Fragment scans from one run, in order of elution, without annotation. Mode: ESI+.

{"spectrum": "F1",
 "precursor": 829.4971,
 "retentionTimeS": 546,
 "mass": [157.136, 229.142, 279.192, 288.920, 302.110, 370.149, 372.171, 425.262, 483.354, 519.298, 520.294, 528.195, 536.751, 541.336, 551.298, 591.311, 605.327, 647.374, 661.393, 662.399, 672.389, 701.418, 702.435, 704.429, 725.067, 738.836, 743.432, 760.470, 769.471, 783.467, 784.454, 811.497, 825.977, 827.468, 827.580, 829.507],
 "rel": [8, 7, 9, 9, 9, 9, 8, 7, 7, 19, 13, 7, 7, 7, 7, 16, 8, 7, 8, 7, 7, 9, 7, 9, 7, 8, 18, 11, 7, 11, 10, 12, 8, 7, 7, 100]}

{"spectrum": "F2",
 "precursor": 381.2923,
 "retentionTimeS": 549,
 "mass": [145.936, 159.113, 201.006, 229.112, 233.228, 242.920, 269.109, 274.055, 287.178, 301.215, 302.211, 304.976, 309.185, 313.201, 314.108, 321.217, 331.215, 333.725, 335.863, 338.333, 341.214, 345.699, 379.287, 381.298],
 "rel": [6, 6, 6, 6, 7, 6, 6, 9, 8, 7, 6, 5, 8, 6, 6, 7, 12, 8, 6, 4, 6, 8, 10, 100]}

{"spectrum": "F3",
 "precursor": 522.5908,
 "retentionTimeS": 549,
 "mass": [92.063, 105.068, 106.095, 107.088, 109.060, 135.117, 147.120, 151.073, 155.102, 158.096, 164.111, 177.123, 201.159, 211.203, 218.080, 223.076, 229.201, 239.175, 245.184, 247.215, 264.259, 270.323, 274.870, 275.200, 276.205, 277.204, 291.213, 293.209, 382.306, 383.023, 423.348, 457.741, 484.362, 503.403, 520.370, 522.597],
 "rel": [3, 4, 4, 4, 4, 4, 4, 4, 3, 4, 3, 3, 3, 4, 4, 4, 4, 4, 4, 3, 4, 5, 3, 26, 5, 4, 4, 8, 4, 6, 4, 5, 4, 4, 3, 100]}

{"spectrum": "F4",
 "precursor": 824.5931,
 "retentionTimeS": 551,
 "mass": [121.098, 153.090, 207.101, 224.919, 226.947, 243.078, 252.872, 279.193, 301.219, 305.263, 357.221, 364.309, 378.281, 385.172, 390.263, 392.274, 397.194, 422.243, 423.343, 424.282, 454.679, 465.205, 494.590, 497.210, 519.292, 533.276, 551.320, 608.411, 703.398, 708.935, 743.430, 768.898, 788.840, 803.712, 810.758, 824.600],
 "rel": [9, 8, 6, 6, 8, 6, 6, 6, 8, 6, 8, 6, 6, 7, 7, 12, 6, 7, 37, 8, 6, 6, 8, 6, 10, 6, 7, 6, 6, 6, 9, 9, 6, 6, 6, 100]}

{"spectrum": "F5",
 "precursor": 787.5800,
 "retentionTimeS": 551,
 "mass": [141.050, 145.112, 163.026, 174.934, 178.027, 181.121, 193.155, 199.083, 211.146, 226.954, 243.956, 246.088, 266.867, 270.118, 327.227, 335.264, 348.227, 355.074, 360.199, 370.272, 372.888, 390.276, 423.360, 427.103, 427.350, 431.913, 467.019, 468.806, 515.891, 606.331, 650.492, 711.561, 725.035, 731.626, 783.532, 787.591],
 "rel": [6, 7, 5, 6, 5, 5, 5, 5, 5, 10, 5, 6, 5, 7, 5, 6, 5, 9, 5, 5, 5, 6, 5, 5, 5, 5, 6, 5, 5, 5, 5, 5, 5, 5, 5, 100]}

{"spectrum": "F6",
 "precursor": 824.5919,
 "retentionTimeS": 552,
 "mass": [90.994, 145.107, 162.099, 181.011, 197.131, 257.223, 261.220, 276.184, 279.196, 313.278, 313.782, 315.106, 343.113, 345.055, 392.267, 393.288, 408.258, 423.337, 423.445, 424.348, 425.348, 467.263, 469.335, 487.898, 554.839, 564.379, 579.338, 610.803, 614.345, 651.420, 682.049, 685.516, 735.162, 811.472, 812.901, 824.601],
 "rel": [3, 3, 3, 3, 3, 3, 3, 2, 6, 3, 4, 3, 3, 3, 7, 3, 3, 8, 3, 7, 4, 3, 3, 3, 3, 3, 3, 3, 2, 3, 2, 2, 3, 3, 3, 100]}

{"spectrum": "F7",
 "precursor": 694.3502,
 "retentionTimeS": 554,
 "mass": [109.040, 129.055, 164.107, 171.020, 219.153, 288.917, 294.980, 334.267, 345.339, 404.121, 419.192, 421.227, 430.032, 434.240, 444.121, 448.267, 487.201, 489.235, 501.227, 502.220, 503.240, 508.563, 589.324, 600.331, 601.342, 614.492, 616.336, 617.336, 676.345, 677.353, 678.363, 679.381, 691.517, 692.400, 692.482, 694.359],
 "rel": [8, 9, 8, 8, 8, 9, 8, 7, 8, 8, 9, 10, 8, 8, 8, 8, 8, 8, 15, 9, 20, 7, 13, 41, 24, 9, 11, 18, 100, 36, 12, 8, 8, 8, 8, 22]}

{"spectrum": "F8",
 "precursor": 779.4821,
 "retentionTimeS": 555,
 "mass": [201.036, 207.104, 221.194, 269.251, 301.095, 315.100, 317.082, 334.208, 336.665, 373.108, 381.173, 396.241, 413.372, 422.300, 423.333, 444.187, 457.217, 469.283, 521.182, 541.303, 542.305, 574.070, 611.369, 612.381, 613.383, 639.395, 642.405, 643.402, 644.367, 653.424, 717.059, 721.442, 761.465, 762.480, 777.526, 779.488],
 "rel": [6, 7, 7, 6, 16, 10, 9, 6, 7, 19, 7, 9, 6, 7, 8, 7, 9, 19, 7, 11, 8, 9, 8, 8, 6, 7, 7, 7, 12, 8, 7, 7, 7, 9, 9, 100]}

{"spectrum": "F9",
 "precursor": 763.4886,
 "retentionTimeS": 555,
 "mass": [143.147, 216.931, 220.928, 226.950, 233.005, 243.093, 283.237, 285.238, 294.936, 299.265, 317.199, 355.180, 375.259, 413.271, 426.925, 466.535, 469.273, 470.280, 493.253, 496.876, 534.397, 535.285, 535.331, 536.293, 545.143, 555.303, 560.267, 582.441, 583.407, 629.443, 630.617, 753.438, 757.788, 760.420, 761.577, 763.495],
 "rel": [7, 6, 7, 6, 6, 6, 8, 6, 7, 6, 7, 6, 7, 6, 6, 7, 32, 6, 6, 6, 6, 24, 6, 7, 6, 7, 6, 7, 7, 6, 6, 6, 6, 7, 7, 100]}

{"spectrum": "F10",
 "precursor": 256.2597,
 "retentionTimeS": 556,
 "mass": [109.099, 113.093, 120.991, 125.092, 131.002, 147.960, 149.942, 159.138, 165.124, 186.883, 189.164, 195.909, 200.169, 207.168, 210.224, 217.859, 223.129, 232.019, 237.150, 237.220, 238.256, 239.226, 241.052, 254.184, 256.263],
 "rel": [2, 2, 2, 2, 2, 2, 2, 2, 2, 2, 3, 2, 2, 2, 3, 2, 2, 2, 2, 2, 1, 2, 2, 2, 100]}

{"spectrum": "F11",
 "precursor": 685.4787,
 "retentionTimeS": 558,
 "mass": [144.063, 204.097, 226.938, 229.070, 249.113, 256.895, 261.229, 285.236, 303.194, 310.190, 312.219, 320.856, 335.135, 335.939, 347.084, 386.258, 419.311, 424.897, 520.409, 523.476, 533.308, 539.432, 540.437, 541.419, 561.465, 579.418, 580.425, 640.408, 650.908, 667.552, 680.647, 683.421, 683.511, 685.483],
 "rel": [2, 2, 2, 3, 2, 2, 3, 2, 3, 3, 2, 2, 7, 2, 3, 3, 2, 2, 1, 2, 2, 4, 2, 3, 2, 2, 2, 2, 2, 2, 2, 2, 3, 100]}

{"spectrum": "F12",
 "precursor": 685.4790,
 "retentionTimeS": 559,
 "mass": [135.116, 155.106, 157.058, 159.090, 161.092, 175.102, 226.944, 229.076, 253.049, 280.900, 285.244, 286.250, 327.240, 335.130, 336.141, 340.099, 345.176, 348.282, 363.253, 384.249, 388.172, 407.115, 407.185, 409.238, 410.197, 504.420, 506.308, 539.433, 580.424, 601.345, 606.696, 641.394, 653.000, 674.118, 677.771, 685.484],
 "rel": [1, 1, 1, 1, 1, 1, 1, 1, 1, 1, 1, 2, 1, 3, 2, 1, 1, 1, 1, 1, 1, 1, 1, 1, 1, 1, 1, 1, 1, 1, 1, 1, 1, 1, 1, 100]}

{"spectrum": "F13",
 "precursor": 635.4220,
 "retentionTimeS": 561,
 "mass": [226.953, 227.286, 250.191, 259.123, 407.224, 421.239, 422.245, 430.916, 445.263, 451.207, 452.219, 461.238, 465.226, 466.235, 478.739, 492.241, 492.542, 503.244, 504.242, 507.218, 507.270, 507.420, 523.227, 523.300, 535.269, 536.270, 547.255, 550.270, 552.269, 562.247, 579.260, 593.280, 596.363, 632.420, 633.420, 633.460],
 "rel": [30, 21, 20, 20, 23, 26, 27, 44, 21, 40, 27, 20, 26, 29, 25, 32, 21, 43, 45, 20, 31, 22, 29, 22, 62, 56, 21, 25, 100, 26, 47, 33, 23, 33, 37, 61]}

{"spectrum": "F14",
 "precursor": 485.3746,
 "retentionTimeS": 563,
 "mass": [106.034, 109.101, 128.107, 171.122, 195.116, 226.953, 242.192, 270.698, 299.108, 331.218, 341.231, 385.235, 399.224, 406.274, 423.836, 435.403, 441.275, 443.288, 444.278, 465.481, 482.812, 483.363, 483.543, 485.378],
 "rel": [8, 7, 7, 7, 6, 4, 5, 5, 6, 6, 5, 8, 6, 5, 6, 6, 6, 6, 6, 6, 6, 9, 5, 100]}

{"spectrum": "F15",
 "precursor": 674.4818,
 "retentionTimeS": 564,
 "mass": [146.118, 158.075, 159.113, 254.096, 263.164, 275.121, 278.204, 311.274, 313.173, 316.125, 316.221, 335.050, 338.293, 366.204, 368.910, 381.295, 430.913, 443.272, 457.247, 466.532, 518.099, 540.360, 592.342, 608.430, 609.428, 621.863, 626.553, 644.405, 646.493, 655.530, 659.161, 671.366, 671.439, 672.482, 672.542, 674.487],
 "rel": [8, 9, 6, 6, 7, 8, 5, 6, 6, 7, 8, 8, 7, 7, 6, 6, 6, 7, 8, 8, 6, 7, 7, 7, 7, 6, 7, 8, 6, 7, 6, 6, 5, 6, 6, 100]}

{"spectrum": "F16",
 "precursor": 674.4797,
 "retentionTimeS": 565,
 "mass": [111.075, 158.960, 181.121, 195.093, 200.955, 226.949, 228.095, 256.267, 278.209, 314.344, 323.163, 325.037, 335.093, 362.913, 382.306, 397.276, 414.872, 419.270, 425.266, 438.015, 466.529, 472.913, 522.616, 526.262, 600.322, 607.772, 626.502, 641.860, 642.430, 644.404, 655.536, 657.546, 662.230, 671.447, 672.736, 674.489],
 "rel": [9, 7, 8, 6, 7, 12, 6, 10, 8, 6, 8, 8, 6, 7, 7, 7, 6, 8, 8, 7, 10, 7, 7, 7, 8, 7, 8, 8, 6, 6, 7, 6, 7, 14, 7, 100]}

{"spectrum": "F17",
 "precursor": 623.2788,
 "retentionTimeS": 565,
 "mass": [126.101, 134.098, 158.967, 192.188, 200.868, 211.024, 284.818, 288.941, 306.269, 343.722, 386.290, 421.233, 421.899, 448.225, 463.661, 472.255, 476.226, 485.093, 486.206, 525.317, 545.253, 546.247, 546.521, 562.258, 564.288, 573.247, 575.259, 584.495, 601.503, 606.307, 620.270, 620.692, 621.232, 621.445, 621.535, 623.287],
 "rel": [10, 8, 9, 8, 9, 9, 9, 10, 9, 10, 8, 8, 8, 8, 9, 9, 14, 9, 14, 8, 52, 19, 11, 9, 15, 37, 9, 8, 9, 11, 12, 9, 11, 9, 9, 100]}

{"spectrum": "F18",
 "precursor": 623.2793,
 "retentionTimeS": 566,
 "mass": [158.967, 172.120, 421.229, 443.346, 450.242, 459.227, 475.222, 476.244, 477.225, 486.237, 501.222, 503.238, 504.278, 513.227, 515.247, 518.222, 522.593, 535.270, 536.275, 537.289, 545.256, 546.255, 547.275, 564.273, 573.248, 574.247, 575.266, 585.408, 605.279, 605.348, 606.278, 607.296, 620.430, 620.488, 621.435, 623.284],
 "rel": [3, 4, 4, 3, 3, 4, 4, 5, 4, 6, 4, 4, 3, 3, 4, 3, 4, 5, 4, 4, 31, 17, 5, 3, 10, 7, 5, 10, 16, 4, 7, 4, 4, 3, 5, 100]}

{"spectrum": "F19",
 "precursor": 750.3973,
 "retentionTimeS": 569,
 "mass": [103.050, 185.081, 201.162, 211.149, 218.080, 226.959, 275.213, 288.921, 301.224, 347.967, 494.553, 587.470, 660.495, 685.478, 685.579, 686.450, 693.342, 693.912, 696.357, 699.339, 709.381, 709.678, 710.384, 711.378, 712.381, 713.394, 714.392, 731.578, 747.470],
 "rel": [4, 5, 4, 5, 5, 6, 4, 4, 5, 4, 7, 4, 5, 6, 4, 6, 8, 4, 5, 4, 100, 5, 65, 61, 23, 5, 6, 4, 7]}

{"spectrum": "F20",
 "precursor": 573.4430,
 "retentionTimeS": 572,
 "mass": [105.070, 156.112, 158.973, 165.085, 173.094, 226.954, 239.242, 257.190, 275.198, 277.221, 288.860, 293.208, 307.224, 364.701, 372.969, 431.810, 507.139, 525.304, 525.988, 534.394, 536.282, 540.457, 543.229, 546.880, 557.450, 559.510, 570.372, 571.326, 571.440, 571.473, 573.447],
 "rel": [4, 4, 4, 4, 4, 4, 5, 5, 4, 4, 5, 5, 5, 5, 5, 5, 4, 6, 6, 4, 4, 5, 5, 5, 4, 5, 9, 3, 5, 6, 100]}

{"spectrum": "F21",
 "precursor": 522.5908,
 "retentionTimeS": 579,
 "mass": [121.103, 142.938, 156.082, 184.883, 217.155, 248.169, 252.872, 270.315, 274.111, 307.190, 315.040, 320.857, 356.917, 378.297, 379.890, 388.847, 438.178, 449.740, 456.847, 477.356, 478.314, 489.795, 518.915, 519.504, 520.279, 520.416, 520.585, 522.598],
 "rel": [1, 7, 1, 1, 1, 1, 1, 2, 1, 1, 1, 1, 1, 1, 1, 1, 1, 2, 1, 2, 1, 1, 1, 1, 1, 1, 3, 100]}

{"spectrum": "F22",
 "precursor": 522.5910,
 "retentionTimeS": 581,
 "mass": [142.935, 177.120, 184.891, 241.204, 268.299, 270.315, 271.317, 320.867, 341.250, 355.140, 392.164, 404.819, 410.038, 417.231, 429.414, 454.166, 503.309, 519.045, 519.844, 520.587, 522.597],
 "rel": [6, 1, 4, 2, 2, 4, 1, 2, 2, 1, 2, 2, 1, 2, 2, 2, 2, 2, 2, 3, 100]}

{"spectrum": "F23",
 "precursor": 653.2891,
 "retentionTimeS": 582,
 "mass": [226.952, 378.935, 421.236, 422.243, 448.260, 450.268, 465.224, 466.234, 476.252, 477.266, 491.201, 493.227, 503.241, 504.256, 521.296, 521.312, 522.302, 547.211, 549.285, 550.286, 551.273, 552.259, 565.280, 566.286, 567.298, 568.357, 575.267, 593.278, 607.301, 609.306, 617.279, 635.287, 636.288, 637.290, 651.411, 653.297],
 "rel": [3, 2, 2, 5, 3, 3, 9, 3, 3, 3, 3, 3, 8, 4, 3, 6, 5, 3, 7, 2, 2, 3, 3, 10, 4, 2, 5, 4, 4, 3, 3, 8, 6, 3, 4, 100]}

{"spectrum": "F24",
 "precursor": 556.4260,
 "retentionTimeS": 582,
 "mass": [123.044, 159.968, 236.929, 237.895, 259.203, 272.942, 289.191, 290.204, 304.222, 312.875, 352.894, 400.800, 420.885, 424.901, 435.348, 515.354, 553.415, 553.883, 554.377, 556.432],
 "rel": [8, 7, 7, 7, 8, 8, 6, 6, 7, 7, 6, 7, 7, 6, 6, 8, 6, 8, 7, 100]}

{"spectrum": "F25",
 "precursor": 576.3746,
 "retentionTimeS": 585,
 "mass": [71.957, 97.109, 135.051, 177.112, 195.151, 226.950, 231.164, 249.185, 278.225, 287.190, 289.055, 300.261, 302.178, 303.235, 306.153, 363.708, 371.236, 375.968, 403.341, 415.305, 430.919, 441.047, 457.355, 461.357, 505.891, 522.259, 539.335, 557.441, 565.276, 565.551, 573.435, 573.503, 573.905, 574.399, 574.446, 576.383],
 "rel": [8, 7, 6, 6, 8, 7, 5, 6, 6, 6, 6, 7, 8, 7, 6, 7, 5, 6, 6, 5, 7, 6, 6, 6, 6, 6, 7, 6, 7, 5, 23, 6, 8, 6, 25, 100]}

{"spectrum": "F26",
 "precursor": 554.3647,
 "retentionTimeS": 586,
 "mass": [171.111, 177.167, 189.123, 199.111, 238.927, 252.172, 282.973, 311.294, 328.234, 330.242, 336.256, 346.242, 349.360, 427.065, 490.366, 551.874, 552.379, 552.449, 554.369],
 "rel": [13, 15, 13, 11, 16, 11, 12, 11, 12, 16, 12, 13, 11, 11, 11, 12, 22, 15, 100]}

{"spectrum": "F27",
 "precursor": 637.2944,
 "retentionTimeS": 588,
 "mass": [158.967, 226.951, 362.920, 362.972, 407.220, 421.235, 422.256, 430.910, 459.216, 461.224, 473.232, 474.234, 477.222, 485.231, 486.207, 486.242, 487.243, 499.201, 503.238, 505.245, 513.222, 521.223, 531.258, 549.280, 550.284, 559.267, 560.267, 561.281, 578.279, 587.262, 589.284, 591.248, 619.287, 620.287, 634.144, 637.300],
 "rel": [3, 10, 4, 2, 4, 3, 3, 5, 2, 2, 3, 2, 2, 2, 4, 3, 3, 3, 2, 3, 3, 2, 3, 4, 4, 24, 12, 3, 2, 14, 3, 3, 21, 6, 3, 100]}

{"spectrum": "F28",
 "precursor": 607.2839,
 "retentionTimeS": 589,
 "mass": [158.957, 241.157, 275.212, 301.170, 306.892, 333.142, 336.932, 377.200, 396.336, 402.937, 423.223, 427.348, 455.408, 459.218, 460.224, 461.227, 473.123, 487.250, 492.234, 493.247, 498.916, 505.453, 515.743, 519.228, 540.427, 541.468, 547.271, 548.268, 549.264, 576.277, 576.375, 578.247, 605.363, 605.435, 605.504, 607.289],
 "rel": [2, 3, 3, 5, 3, 3, 3, 3, 3, 2, 2, 2, 3, 5, 4, 6, 3, 4, 3, 4, 3, 3, 2, 3, 4, 3, 19, 7, 4, 4, 3, 4, 3, 3, 6, 100]}

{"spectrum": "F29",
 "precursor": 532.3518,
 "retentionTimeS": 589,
 "mass": [107.050, 226.949, 227.956, 233.117, 257.216, 276.048, 367.319, 383.386, 413.137, 471.359, 495.434, 503.530, 521.356, 529.376, 530.279, 530.316, 530.373, 530.419, 530.509],
 "rel": [41, 100, 37, 47, 41, 41, 61, 40, 37, 41, 55, 48, 46, 30, 28, 47, 41, 34, 34]}

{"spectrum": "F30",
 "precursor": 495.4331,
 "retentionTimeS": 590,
 "mass": [226.950, 242.284, 270.318, 320.272, 442.809, 488.877, 492.547, 493.545, 495.438],
 "rel": [3, 1, 1, 1, 1, 1, 1, 1, 100]}

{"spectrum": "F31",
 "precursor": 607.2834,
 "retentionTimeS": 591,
 "mass": [94.063, 158.960, 184.888, 185.061, 226.955, 314.174, 325.705, 337.831, 368.328, 432.181, 433.183, 446.213, 460.218, 461.228, 461.268, 462.941, 492.253, 509.583, 519.280, 520.265, 537.286, 543.171, 544.275, 547.265, 548.279, 564.161, 567.347, 569.302, 575.278, 576.414, 577.342, 589.494, 593.266, 604.496, 605.417, 607.291],
 "rel": [7, 6, 5, 7, 8, 7, 5, 5, 6, 5, 8, 6, 9, 12, 6, 6, 5, 5, 8, 5, 6, 6, 5, 28, 16, 6, 6, 6, 5, 10, 8, 7, 6, 9, 9, 100]}

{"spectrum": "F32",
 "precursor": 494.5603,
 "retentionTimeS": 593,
 "mass": [175.149, 226.951, 242.282, 243.292, 265.165, 270.311, 288.907, 349.130, 381.290, 408.877, 429.158, 430.115, 467.844, 479.554, 491.376, 492.015, 492.547, 494.565],
 "rel": [1, 1, 1, 1, 1, 1, 1, 1, 1, 1, 1, 1, 1, 1, 1, 1, 1, 100]}

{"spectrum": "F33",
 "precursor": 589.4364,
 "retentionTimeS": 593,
 "mass": [128.136, 137.130, 166.095, 171.127, 184.885, 252.869, 256.212, 261.261, 268.136, 278.242, 290.204, 314.283, 315.189, 333.204, 349.308, 349.335, 405.411, 407.976, 423.413, 441.416, 454.462, 519.258, 525.308, 532.825, 551.324, 554.872, 555.492, 556.439, 568.571, 569.074, 572.493, 574.428, 586.452, 587.428, 587.510, 589.442],
 "rel": [4, 4, 3, 5, 4, 3, 4, 3, 3, 3, 4, 4, 3, 14, 4, 4, 4, 3, 6, 3, 3, 3, 4, 5, 3, 3, 4, 4, 4, 4, 3, 3, 4, 36, 12, 100]}

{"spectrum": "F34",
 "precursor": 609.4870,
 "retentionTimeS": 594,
 "mass": [70.963, 77.051, 109.097, 149.136, 167.107, 174.055, 217.079, 239.125, 271.169, 301.208, 319.150, 329.239, 337.179, 355.191, 378.222, 393.166, 431.193, 433.329, 445.335, 457.352, 459.227, 473.830, 488.293, 507.317, 520.236, 528.387, 533.298, 544.373, 547.267, 548.234, 558.493, 570.286, 576.807, 607.095, 607.285, 607.487],
 "rel": [23, 21, 25, 28, 24, 21, 44, 23, 27, 21, 22, 53, 22, 43, 30, 30, 22, 22, 22, 21, 21, 21, 27, 26, 22, 23, 21, 24, 32, 21, 22, 21, 21, 24, 100, 23]}

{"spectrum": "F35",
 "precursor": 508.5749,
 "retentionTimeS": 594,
 "mass": [152.067, 166.084, 231.132, 236.231, 242.290, 271.310, 275.127, 277.104, 278.288, 316.156, 329.242, 336.764, 379.799, 464.505, 465.527, 469.046, 492.465, 493.435, 500.330, 506.242, 506.282, 506.383, 506.561, 508.578],
 "rel": [8, 8, 7, 7, 6, 8, 7, 6, 7, 8, 7, 9, 7, 9, 9, 6, 7, 11, 7, 7, 7, 7, 13, 100]}

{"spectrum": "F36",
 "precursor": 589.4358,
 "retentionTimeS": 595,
 "mass": [123.117, 136.076, 165.093, 171.109, 185.121, 219.127, 223.037, 252.986, 262.215, 275.203, 282.318, 288.241, 317.162, 319.161, 331.188, 332.196, 333.202, 334.206, 360.418, 383.225, 423.405, 458.306, 476.395, 504.403, 519.344, 521.335, 528.447, 553.692, 554.372, 556.498, 574.496, 587.246, 587.357, 587.426, 587.540, 589.442],
 "rel": [4, 3, 3, 4, 3, 3, 4, 3, 4, 3, 4, 3, 3, 3, 5, 5, 14, 4, 4, 3, 3, 3, 3, 3, 3, 3, 3, 3, 5, 3, 3, 3, 3, 24, 6, 100]}

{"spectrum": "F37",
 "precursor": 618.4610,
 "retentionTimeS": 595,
 "mass": [121.021, 133.058, 140.026, 149.092, 150.065, 155.002, 161.014, 219.095, 219.171, 220.089, 238.215, 287.323, 293.278, 294.246, 295.244, 356.247, 366.261, 367.134, 383.314, 392.283, 393.285, 394.347, 413.151, 420.301, 421.314, 450.317, 451.330, 548.542, 551.455, 575.121, 582.452, 599.510, 600.460, 615.454, 616.460, 618.466],
 "rel": [8, 15, 7, 7, 12, 8, 7, 6, 7, 7, 7, 7, 7, 7, 8, 7, 9, 8, 9, 12, 12, 8, 7, 9, 9, 22, 10, 7, 7, 7, 7, 8, 11, 17, 15, 100]}

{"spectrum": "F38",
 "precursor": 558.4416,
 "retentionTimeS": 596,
 "mass": [119.057, 175.145, 184.895, 207.097, 217.102, 226.951, 226.981, 246.176, 288.921, 313.297, 322.245, 329.257, 352.916, 365.287, 399.204, 424.900, 488.325, 488.827, 489.369, 492.367, 492.897, 497.752, 525.848, 555.169, 555.425, 555.840, 556.328, 556.366, 556.437, 558.449],
 "rel": [2, 3, 3, 3, 3, 2, 3, 2, 2, 2, 3, 3, 4, 2, 3, 2, 3, 3, 2, 2, 3, 2, 3, 3, 5, 3, 3, 2, 4, 100]}

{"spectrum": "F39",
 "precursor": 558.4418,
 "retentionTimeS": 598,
 "mass": [171.088, 181.124, 210.022, 218.923, 226.950, 235.131, 251.046, 275.242, 281.198, 382.298, 434.237, 458.285, 479.921, 486.865, 493.417, 495.449, 526.322, 540.427, 555.349, 555.425, 555.909, 556.305, 556.428, 558.449],
 "rel": [4, 3, 3, 5, 3, 3, 3, 3, 4, 3, 3, 3, 4, 3, 3, 4, 3, 3, 5, 4, 4, 2, 7, 100]}

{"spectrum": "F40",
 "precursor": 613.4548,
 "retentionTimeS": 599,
 "mass": [200.950, 226.951, 227.957, 255.109, 273.944, 301.224, 313.223, 315.199, 316.083, 337.181, 338.192, 350.244, 355.186, 442.878, 456.838, 472.283, 577.670, 596.527, 610.410, 610.491, 610.535, 611.360, 611.426],
 "rel": [5, 8, 4, 4, 5, 4, 7, 5, 5, 6, 7, 4, 21, 5, 4, 5, 4, 5, 6, 9, 4, 6, 100]}

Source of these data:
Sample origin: Cyanobacteria
Acquired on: maXis
Study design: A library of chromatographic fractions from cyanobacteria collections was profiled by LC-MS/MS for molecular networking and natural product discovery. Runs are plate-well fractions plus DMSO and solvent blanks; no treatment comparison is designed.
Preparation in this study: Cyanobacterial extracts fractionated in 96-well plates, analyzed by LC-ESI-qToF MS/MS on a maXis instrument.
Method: LC-ESI-qToF MS/MS, maXis
Data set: Cyanobacteria
